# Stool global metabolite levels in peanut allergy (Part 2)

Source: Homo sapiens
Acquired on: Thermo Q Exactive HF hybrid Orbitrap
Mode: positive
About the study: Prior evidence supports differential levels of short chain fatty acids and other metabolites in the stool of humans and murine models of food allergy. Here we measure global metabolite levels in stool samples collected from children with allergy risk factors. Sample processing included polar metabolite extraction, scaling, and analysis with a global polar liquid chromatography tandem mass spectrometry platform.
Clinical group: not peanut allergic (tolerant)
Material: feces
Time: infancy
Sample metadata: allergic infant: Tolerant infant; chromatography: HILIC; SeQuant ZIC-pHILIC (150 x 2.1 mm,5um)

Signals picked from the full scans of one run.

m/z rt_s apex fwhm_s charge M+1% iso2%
171.150 404 2.5e5 23 - - -
261.180 404 2.4e5 13 - - -
443.211 404 2.1e5 23 - - -
232.093 404 1.7e5 12 - - -
215.066 404 1.6e5 18 - - -
146.981 404 1.3e5 41 - - -
227.042 406 6.8e5 9 - - -
189.087 406 3.5e5 24 - - -
372.174 406 2.3e5 27 - - -
134.081 406 1.4e5 12 - - -
306.118 406 1.4e5 26 - - -
312.109 408 5.3e5 19 - - -
229.119 408 2.6e5 16 - - -
214.091 408 1.6e5 24 - - -
138.055 408 1.3e5 19 - - -
474.242 409 1.7e5 37 - - -
120.066 409 1.6e5 21 - - -
215.067 409 1.6e5 19 - - -
234.134 409 1.6e5 12 - - -
146.114 409 1.3e5 16 - - -
312.112 411 5.2e5 22 1 10 -
181.109 411 3.4e5 22 - - -
208.118 411 3.0e5 10 - - -
262.179 411 2.9e5 23 1 24 -
345.178 411 2.5e5 33 - - -
474.248 411 1.6e5 38 - - -
226.293 411 1.3e5 27 - - -
198.076 411 1.3e5 26 - - -
135.102 412 4.8e5 30 - - -
554.248 412 4.4e5 31 - - -
324.157 412 3.2e5 37 - - -
345.175 412 2.5e5 35 - - -
213.099 412 2.5e5 30 - - -
325.177 412 1.6e5 37 - - -
305.118 413 7.2e5 36 - - -
252.142 413 5.6e5 26 2 28 -
227.039 413 5.3e5 7 - - -
326.039 413 3.0e5 19 - - -
186.076 413 2.6e5 20 - - -
262.181 413 2.6e5 23 1 27 -
209.067 413 2.4e5 23 - - -
576.231 413 2.1e5 23 1 38 -
274.175 413 1.9e5 26 - - -
112.051 413 1.6e5 20 - - -
272.160 413 1.3e5 19 - - -
239.113 415 8.4e5 19 1 11 -
252.144 415 5.8e5 16 2 27 -
205.091 415 1.3e5 20 - - -
229.108 416 4.8e5 29 - - -
166.050 416 2.3e5 20 - - -
166.107 416 2.2e5 16 - - -
247.130 416 2.0e5 34 - - -
236.184 416 1.6e5 23 - - -
187.144 418 7.5e5 8 - - -
124.040 418 6.8e5 10 - - -
227.041 418 6.6e5 12 - - -
134.082 418 6.4e5 16 - - -
183.088 418 3.2e5 17 - - -
240.087 418 2.9e5 10 - - -
173.129 418 2.4e5 7 - - -
226.119 418 2.4e5 7 - - -
247.128 418 1.8e5 26 - - -
120.066 418 1.8e5 14 - - -
245.149 418 1.7e5 18 - - -
555.248 418 1.4e5 29 - - -
350.134 418 1.3e5 28 - - -
305.115 419 7.7e5 37 - - -
242.159 419 4.1e5 19 - - -
152.129 419 3.9e5 81 - - -
326.036 419 3.5e5 22 - - -
215.102 419 3.5e5 36 - - -
618.277 419 3.4e5 22 - - -
288.190 419 3.1e5 25 1 27 -
126.067 419 2.8e5 12 - - -
701.276 419 2.1e5 43 - - -
362.234 419 1.4e5 29 - - -
276.154 419 1.3e5 37 - - -
329.152 420 4.8e5 34 - - -
166.047 420 4.7e5 13 1 7 -
341.180 420 4.6e5 13 1 22 -
288.193 420 4.4e5 22 1 19 -
341.183 420 4.3e5 12 1 24 -
178.053 420 4.1e5 20 - - -
166.124 420 3.8e5 13 - - -
493.233 420 2.8e5 14 1 15 -
209.092 420 2.5e5 17 - - -
245.112 420 2.4e5 25 - - -
290.125 420 2.2e5 44 - - -
154.050 420 1.7e5 23 - - -
214.091 420 1.5e5 30 - - -
222.097 420 1.5e5 6 - - -
210.060 420 1.4e5 19 - - -
243.135 420 1.4e5 41 - - -
346.196 420 1.3e5 23 - - -
131.049 420 1.3e5 16 - - -
402.210 422 6.2e5 16 - - -
402.207 422 5.6e5 22 - - -
618.280 422 3.6e5 9 1 41 -
224.092 422 3.4e5 36 - - -
166.051 422 2.8e5 16 - - -
250.129 422 1.9e5 24 - - -
352.122 422 1.9e5 31 - - -
192.087 422 1.9e5 31 - - -
144.081 422 1.5e5 13 - - -
133.069 422 1.4e5 19 - - -
118.066 422 1.4e5 20 - - -
312.151 422 1.3e5 10 - - -
129.105 423 8.7e5 13 - - -
103.055 423 6.3e5 16 - - -
171.113 423 5.9e5 34 - - -
236.114 423 3.6e5 9 - - -
203.103 423 3.2e5 16 - - -
292.140 423 3.0e5 23 - - -
137.074 423 2.6e5 17 - - -
84.045 423 2.6e5 28 - - -
493.227 423 2.0e5 18 1 20 -
219.097 423 2.0e5 27 - - -
131.082 423 1.9e5 23 - - -
150.076 423 1.9e5 14 - - -
149.060 423 1.7e5 12 - - -
619.276 423 1.4e5 13 - - -
432.196 423 1.3e5 45 - - -
407.219 425 6.0e5 23 1 30 -
324.154 425 4.3e5 31 1 21 -
250.127 425 1.5e5 34 - - -
224.114 425 1.4e5 19 - - -
363.139 426 6.4e5 20 1 26 -
205.119 426 6.1e5 30 1 13 25
175.110 426 5.5e5 13 - - -
407.223 426 5.3e5 26 1 33 -
166.126 426 5.3e5 17 - - -
215.103 426 5.1e5 44 - - -
219.098 426 2.4e5 27 - - -
163.133 426 2.3e5 84 - - -
274.177 426 1.9e5 27 - - -
390.166 426 1.5e5 12 - - -
243.133 426 1.4e5 20 - - -
312.154 426 1.4e5 11 - - -
151.062 426 1.4e5 13 - - -
354.200 426 1.3e5 30 - - -
222.097 426 1.3e5 10 - - -
114.092 428 6.0e5 54 - - -
154.073 428 5.6e5 18 - - -
215.139 428 4.1e5 36 - - -
144.102 428 2.4e5 25 - - -
295.159 428 1.9e5 34 - - -
293.187 428 1.7e5 6 - - -
394.189 428 1.7e5 12 - - -
107.050 428 1.7e5 19 - - -
220.119 428 1.6e5 28 - - -
388.169 428 1.5e5 35 - - -
303.127 428 1.4e5 16 - - -
408.222 428 1.4e5 18 - - -
160.061 429 2.0e5 24 - - -
196.091 429 2.0e5 10 - - -
359.263 429 1.7e5 33 - - -
229.119 429 1.6e5 13 - - -
273.085 429 1.5e5 16 - - -
363.142 431 7.8e5 17 1 21 -
137.075 431 5.6e5 18 - - -
137.016 431 3.9e5 21 - - -
273.083 431 2.4e5 11 - - -
290.122 431 2.4e5 50 - - -
245.113 431 2.3e5 41 - - -
120.066 431 2.3e5 19 - - -
236.184 431 1.4e5 22 - - -
281.144 431 1.3e5 17 - - -
385.121 431 1.3e5 26 - - -
196.061 432 3.2e5 25 - - -
187.116 432 2.5e5 7 - - -
401.203 432 1.3e5 22 - - -
134.082 434 1.4e5 8 - - -
385.125 434 1.3e5 18 - - -
135.102 435 8.6e5 54 - - -
129.105 435 2.1e5 5 - - -
222.076 435 1.6e5 15 - - -
151.097 436 2.4e5 8 - - -
352.126 436 1.8e5 28 - - -
227.165 437 6.3e5 33 - - -
128.071 437 4.1e5 24 - - -
213.099 437 2.7e5 41 - - -
245.114 437 2.0e5 18 - - -
204.124 437 1.6e5 16 - - -
173.100 437 1.6e5 7 - - -
187.145 437 1.4e5 25 - - -
451.249 437 1.3e5 33 - - -
104.071 439 5.9e5 16 - - -
175.108 439 4.2e5 15 - - -
144.983 439 2.8e5 21 - - -
451.245 439 1.9e5 27 - - -
158.093 439 1.5e5 9 - - -
408.200 439 1.4e5 15 - - -
300.343 440 3.1e5 9 - - -
227.137 440 2.5e5 47 - - -
148.061 440 1.6e5 28 - - -
229.108 442 4.1e5 28 - - -
151.097 442 2.1e5 7 - - -
209.092 442 1.8e5 25 - - -
185.093 443 4.1e5 18 - - -
133.032 443 2.8e5 28 - - -
170.081 443 1.9e5 34 - - -
209.122 443 1.6e5 16 - - -
142.050 443 1.4e5 8 - - -
228.099 444 8.1e5 17 - - -
262.164 444 7.0e5 21 1 11 -
283.122 444 5.0e5 17 1 28 -
253.130 444 4.6e5 27 1 17 -
183.077 444 3.7e5 27 - - -
128.071 444 3.5e5 12 - - -
156.077 444 2.4e5 12 - - -
248.163 444 2.3e5 21 - - -
248.166 444 2.3e5 20 - - -
214.091 444 2.2e5 21 - - -
222.080 444 1.4e5 16 - - -
158.093 444 1.3e5 11 - - -
72.081 444 1.3e5 11 - - -
246.145 446 8.1e5 16 1 10 -
262.166 446 6.8e5 15 1 11 -
266.124 446 5.3e5 22 - - -
139.018 446 2.1e5 55 - - -
156.066 446 1.6e5 17 - - -
408.160 446 1.5e5 17 - - -
266.122 447 5.6e5 22 1 12 -
268.138 447 1.9e5 30 - - -
174.088 447 1.9e5 13 - - -
126.066 447 1.6e5 15 - - -
248.113 449 8.4e5 11 - - -
104.071 449 4.5e5 18 - - -
253.130 449 3.3e5 12 - - -
205.119 449 3.1e5 8 - - -
139.098 449 2.9e5 20 - - -
268.141 449 2.0e5 13 - - -
174.113 449 1.8e5 20 - - -
194.102 449 1.7e5 14 - - -
148.097 449 1.6e5 19 - - -
291.156 449 1.6e5 17 - - -
651.286 450 1.7e5 16 - - -
359.267 450 1.6e5 40 - - -
157.061 450 1.3e5 16 - - -
171.150 451 3.7e5 31 - - -
196.061 451 2.1e5 5 - - -
188.128 451 1.7e5 6 - - -
500.238 451 1.4e5 18 - - -
132.074 453 7.0e5 6 - - -
132.129 453 6.3e5 6 - - -
221.092 453 6.1e5 13 - - -
140.071 453 2.9e5 16 - - -
142.050 453 2.6e5 19 - - -
651.290 453 2.4e5 10 - - -
189.124 453 2.2e5 7 - - -
156.077 453 1.8e5 8 - - -
213.124 453 1.6e5 21 - - -
159.009 453 1.5e5 22 - - -
231.113 453 1.4e5 19 - - -
246.144 454 7.9e5 31 - - -
140.071 454 2.6e5 12 - - -
217.213 454 1.9e5 18 - - -
259.175 454 1.6e5 18 - - -
518.258 454 1.3e5 7 - - -
217.098 456 5.5e5 26 - - -
134.106 456 5.2e5 16 - - -
373.187 456 3.4e5 57 - - -
134.109 456 2.0e5 14 - - -
166.073 456 1.7e5 12 - - -
114.067 456 1.5e5 21 - - -
132.118 456 1.5e5 13 - - -
231.112 456 1.4e5 12 - - -
472.204 456 1.4e5 23 - - -
529.249 456 1.3e5 12 - - -
247.111 458 6.5e5 19 - - -
173.129 458 5.5e5 29 1 7 -
144.102 458 5.4e5 13 - - -
291.192 458 4.7e5 29 - - -
360.200 458 3.6e5 34 - - -
194.103 458 3.0e5 17 - - -
213.099 458 2.8e5 22 - - -
142.050 458 2.6e5 10 - - -
137.056 458 2.3e5 18 - - -
138.026 458 2.1e5 22 - - -
500.232 458 1.6e5 20 - - -
245.187 458 1.5e5 11 - - -
254.112 458 1.4e5 8 - - -
523.251 458 1.4e5 16 - - -
130.087 458 1.3e5 6 - - -
221.092 459 5.4e5 14 - - -
222.097 459 4.4e5 16 - - -
373.184 459 4.0e5 41 - - -
138.116 459 3.0e5 12 - - -
199.090 459 2.6e5 6 - - -
144.983 459 2.5e5 13 - - -
73.029 459 1.8e5 18 - - -
132.464 459 1.7e5 15 - - -
304.157 459 1.6e5 21 - - -
147.066 459 1.5e5 9 - - -
354.283 459 1.5e5 20 - - -
132.047 459 1.4e5 17 - - -
305.169 459 1.3e5 14 - - -
87.100 461 5.6e5 12 - - -
227.039 461 5.4e5 15 - - -
276.162 461 3.4e5 11 - - -
132.129 461 2.3e5 6 - - -
288.154 461 2.0e5 27 - - -
360.215 461 2.0e5 7 - - -
215.140 461 1.9e5 14 - - -
384.145 461 1.7e5 14 - - -
246.145 462 8.0e5 13 - - -
365.212 462 5.9e5 26 - - -
340.173 462 5.4e5 13 1 24 -
340.177 462 4.9e5 16 1 26 -
229.191 462 4.3e5 9 - - -
190.108 462 3.2e5 11 - - -
288.157 462 1.9e5 12 - - -
118.050 462 1.8e5 16 - - -
154.053 462 1.8e5 8 - - -
360.211 462 1.7e5 16 - - -
207.080 462 1.6e5 11 - - -
163.133 462 1.6e5 16 - - -
189.087 462 1.5e5 13 - - -
365.216 463 6.9e5 24 - - -
260.161 463 6.2e5 19 1 8 -
260.159 463 6.2e5 14 1 8 -
169.098 463 5.9e5 22 - - -
162.113 463 3.5e5 17 - - -
287.123 463 1.5e5 14 - - -
275.126 463 1.5e5 17 - - -
384.149 463 1.4e5 14 - - -
313.113 463 1.4e5 8 - - -
151.075 463 1.3e5 8 - - -
110.072 463 1.3e5 6 - - -
585.293 465 2.4e5 16 - - -
118.051 465 2.1e5 17 - - -
208.118 465 1.7e5 9 - - -
443.216 465 1.4e5 25 1 27 -
245.185 465 1.4e5 31 - - -
281.098 465 1.3e5 15 - - -
346.141 467 8.0e5 16 1 25 -
346.138 467 8.0e5 14 1 25 -
696.317 467 4.1e5 7 - - -
245.132 467 3.0e5 14 1 18 -
451.197 467 2.8e5 16 - - -
232.117 467 2.4e5 14 - - -
231.098 467 2.2e5 7 - - -
277.177 467 1.8e5 22 - - -
110.072 467 1.6e5 7 - - -
471.261 467 1.5e5 19 - - -
239.115 467 1.5e5 13 - - -
222.080 467 1.4e5 8 - - -
226.355 467 1.4e5 12 - - -
421.304 467 1.4e5 15 - - -
286.128 467 1.4e5 8 - - -
186.088 469 6.0e5 13 - - -
209.092 469 4.7e5 8 - - -
294.117 469 4.0e5 15 - - -
173.092 469 4.0e5 22 - - -
702.278 469 3.9e5 14 - - -
413.205 469 3.8e5 62 1 30 -
229.192 469 3.5e5 11 - - -
413.201 469 3.4e5 58 1 34 -
292.140 469 3.2e5 25 1 15 -
330.190 469 2.6e5 16 - - -
148.043 469 2.4e5 7 - - -
239.113 469 2.1e5 18 - - -
276.106 469 2.0e5 13 - - -
565.261 469 2.0e5 13 - - -
470.225 469 2.0e5 8 - - -
429.198 469 2.0e5 8 - - -
236.184 469 1.8e5 51 - - -
276.154 469 1.8e5 21 - - -
227.916 469 1.7e5 11 - - -
181.097 469 1.6e5 11 - - -
199.084 469 1.6e5 7 - - -
354.165 469 1.6e5 7 - - -
651.308 469 1.5e5 13 - - -
453.023 469 1.3e5 7 - - -
70.065 469 1.3e5 12 - - -
230.113 470 8.7e5 12 - - -
268.128 470 7.1e5 12 - - -
130.076 470 6.6e5 10 - - -
232.129 470 5.3e5 17 - - -
203.103 470 5.1e5 17 - - -
294.119 470 5.0e5 13 - - -
318.164 470 4.8e5 14 1 13 -
207.066 470 4.7e5 14 - - -
226.102 470 4.7e5 24 - - -
275.178 470 4.7e5 19 - - -
266.176 470 3.7e5 19 - - -
226.291 470 3.5e5 5 - - -
204.123 470 3.5e5 21 - - -
278.124 470 3.5e5 7 - - -
330.168 470 2.6e5 13 - - -
84.044 470 2.5e5 5 - - -
192.087 470 2.4e5 31 - - -
619.316 470 2.3e5 14 - - -
443.211 470 2.1e5 39 - - -
347.142 470 2.0e5 15 - - -
291.154 470 2.0e5 7 - - -
242.114 470 1.8e5 21 - - -
260.150 470 1.6e5 25 - - -
207.081 470 1.6e5 8 - - -
424.181 470 1.5e5 5 - - -
